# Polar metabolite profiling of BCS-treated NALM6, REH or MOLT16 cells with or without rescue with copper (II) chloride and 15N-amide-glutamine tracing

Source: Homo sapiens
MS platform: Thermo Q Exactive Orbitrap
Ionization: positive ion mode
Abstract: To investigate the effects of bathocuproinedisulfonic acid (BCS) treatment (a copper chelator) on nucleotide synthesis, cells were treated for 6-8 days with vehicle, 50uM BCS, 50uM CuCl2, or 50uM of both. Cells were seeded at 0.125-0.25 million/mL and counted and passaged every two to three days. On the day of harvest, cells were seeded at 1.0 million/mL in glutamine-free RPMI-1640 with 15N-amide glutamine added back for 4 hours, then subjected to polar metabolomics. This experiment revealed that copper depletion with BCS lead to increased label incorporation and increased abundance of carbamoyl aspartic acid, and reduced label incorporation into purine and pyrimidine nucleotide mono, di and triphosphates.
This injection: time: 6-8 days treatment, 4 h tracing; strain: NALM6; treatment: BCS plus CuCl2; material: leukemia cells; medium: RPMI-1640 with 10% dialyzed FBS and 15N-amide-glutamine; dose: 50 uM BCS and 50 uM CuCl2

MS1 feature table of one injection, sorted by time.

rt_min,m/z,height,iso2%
10.01,214.032,1.2e5,-
10.01,208.081,1.2e5,-
10.01,164.091,1.1e5,-
10.01,242.175,9.5e4,-
10.01,328.123,9.3e4,-
10.01,243.049,9.2e4,-
10.04,321.044,6.2e5,-
10.04,602.156,4.9e5,-
10.04,159.113,2.6e5,-
10.04,350.087,2.1e5,-
10.04,216.087,2.0e5,-
10.04,157.080,1.9e5,-
10.04,369.052,1.9e5,-
10.04,448.047,1.8e5,-
10.04,180.066,1.6e5,-
10.04,397.068,1.6e5,-
10.04,309.226,1.4e5,-
10.04,170.118,1.3e5,-
10.04,271.103,1.2e5,-
10.04,167.034,8.6e4,-
10.06,187.024,2.4e5,-
10.06,238.092,2.3e5,-
10.06,167.082,2.1e5,-
10.06,277.054,2.0e5,-
10.06,348.074,1.9e5,-
10.06,277.150,1.7e5,-
10.06,416.000,1.5e5,-
10.06,413.064,1.4e5,-
10.06,279.070,1.3e5,-
10.06,154.050,1.2e5,-
10.06,330.064,1.2e5,-
10.06,193.008,1.1e5,-
10.06,243.060,9.5e4,-
10.06,97.028,9.0e4,-
10.06,258.079,8.4e4,-
10.08,341.062,8.1e5,-
10.08,166.061,3.6e5,-
10.08,460.073,3.0e5,-
10.08,452.012,2.0e5,-
10.08,143.034,1.8e5,-
10.08,361.086,1.7e5,-
10.08,189.197,1.5e5,-
10.08,329.046,1.3e5,-
10.08,292.113,1.1e5,-
10.08,128.107,7.9e4,-
10.08,236.998,6.9e4,-
10.11,419.314,5.7e5,-
10.11,306.263,3.4e5,-
10.11,190.071,3.1e5,-
10.11,227.183,2.0e5,-
10.11,136.112,1.6e5,-
10.11,188.053,1.5e5,-
10.11,143.045,1.4e5,-
10.11,289.102,1.1e5,-
10.11,129.066,9.3e4,-
10.11,178.159,9.2e4,-
10.13,316.054,7.3e5,-
10.13,72.044,4.6e5,-
10.13,321.052,4.3e5,-
10.13,212.043,3.5e5,-
10.13,177.087,2.0e5,-
10.13,338.037,1.9e5,-
10.13,200.184,1.3e5,-
10.13,137.071,1.1e5,-
10.16,420.331,4.4e5,-
10.16,774.144,3.1e5,-
10.16,450.017,1.7e5,-
10.16,262.091,1.6e5,-
10.16,313.142,1.6e5,-
10.16,422.035,1.5e5,-
10.16,760.578,1.4e5,-
10.16,184.141,1.4e5,-
10.16,487.140,1.3e5,-
10.18,171.138,7.5e5,-
10.18,158.154,6.4e5,-
10.18,280.135,4.3e5,-
10.18,625.112,4.0e5,-
10.18,232.081,3.8e5,-
10.18,280.101,3.6e5,-
10.18,773.145,2.6e5,-
10.18,366.082,2.4e5,-
10.18,965.094,2.1e5,-
10.18,423.032,2.1e5,-
10.18,85.028,1.8e5,-
10.18,438.136,1.6e5,-
10.18,420.317,1.5e5,-
10.18,97.028,1.5e5,-
10.18,128.144,1.1e5,-
10.18,321.062,1.0e5,-
10.18,115.123,9.3e4,-
10.21,72.044,6.0e5,-
10.21,310.112,4.6e5,-
10.21,626.109,4.5e5,-
10.21,74.024,4.3e5,-
10.21,405.008,2.6e5,-
10.21,259.092,2.4e5,-
10.21,292.102,2.3e5,-
10.21,616.149,1.9e5,-
10.21,256.094,1.8e5,-
10.21,103.039,1.6e5,-
10.21,335.057,1.6e5,-
10.21,460.203,1.4e5,-
10.21,184.006,1.3e5,-
10.23,269.099,6.0e5,-
10.23,114.091,4.7e5,-
10.23,279.158,3.4e5,-
10.23,617.145,3.1e5,-
10.23,185.092,2.9e5,-
10.23,406.005,2.8e5,-
10.23,653.048,1.9e5,-
10.23,326.052,1.6e5,-
10.23,256.263,1.6e5,-
10.23,376.085,1.2e5,-
10.23,89.071,1.1e5,-
10.23,201.051,1.1e5,-
10.25,139.052,8.0e5,-
10.25,187.073,7.5e5,-
10.25,630.067,7.1e5,-
10.25,320.060,6.7e5,-
10.25,166.081,4.5e5,-
10.25,98.984,4.5e5,-
10.25,384.093,4.4e5,-
10.25,429.058,3.8e5,-
10.25,260.052,3.7e5,-
10.25,184.085,3.3e5,-
10.25,170.097,2.5e5,-
10.25,145.063,2.3e5,-
10.25,285.093,2.1e5,-
10.25,615.150,1.8e5,-
10.25,212.165,1.8e5,-
10.25,391.097,1.6e5,-
10.25,652.050,1.5e5,-
10.25,576.120,1.4e5,-
10.25,385.068,1.4e5,-
10.25,228.050,1.3e5,-
10.25,73.028,1.3e5,-
10.25,663.451,1.2e5,-
10.25,469.129,1.1e5,-
10.25,71.013,8.7e4,-
10.28,305.097,4.0e5,-
10.28,352.099,3.4e5,-
10.28,415.079,2.9e5,-
10.28,126.055,2.8e5,-
10.28,245.076,2.6e5,-
10.28,185.056,2.3e5,-
10.28,142.050,1.9e5,-
10.28,198.186,1.6e5,-
10.28,436.107,1.6e5,-
10.28,247.092,1.5e5,-
10.28,215.055,1.5e5,-
10.28,447.069,1.5e5,-
10.28,557.075,1.3e5,-
10.28,212.056,1.3e5,-
10.28,127.039,1.3e5,-
10.30,277.115,5.3e5,-
10.30,303.081,4.4e5,-
10.30,235.056,2.7e5,-
10.30,289.065,2.5e5,-
10.30,246.060,2.4e5,-
10.30,365.117,2.2e5,-
10.30,376.097,2.2e5,-
10.30,393.101,2.1e5,-
10.30,218.066,2.0e5,-
10.30,263.075,1.8e5,-
10.30,188.056,1.8e5,-
10.30,325.075,1.7e5,-
10.30,292.113,1.6e5,-
10.30,195.077,1.4e5,-
10.30,338.340,1.4e5,-
10.30,166.088,1.2e5,-
10.30,167.045,1.2e5,-
10.30,308.060,1.2e5,-
10.30,128.107,1.1e5,-
10.30,412.088,1.0e5,-
10.33,255.064,7.3e5,-
10.33,304.065,6.7e5,-
10.33,112.039,6.7e5,-
10.33,319.075,5.9e5,-
10.33,129.018,5.0e5,-
10.33,211.045,3.9e5,-
10.33,427.086,3.7e5,-
10.33,193.034,3.3e5,-
10.33,254.086,3.1e5,-
10.33,239.139,2.7e5,-
10.33,335.096,2.7e5,-
10.33,301.065,2.6e5,-
10.33,265.102,2.4e5,-
10.33,113.023,2.3e5,-
10.33,287.086,2.3e5,-
10.33,249.071,2.1e5,-
10.33,272.076,2.1e5,-
10.33,110.024,1.8e5,-
10.33,197.056,1.8e5,-
10.33,74.060,1.7e5,-
10.33,347.107,1.7e5,-
10.33,323.107,1.7e5,-
10.33,379.097,1.6e5,-
10.33,396.112,1.5e5,-
10.33,125.076,1.5e5,-
10.33,472.129,1.4e5,-
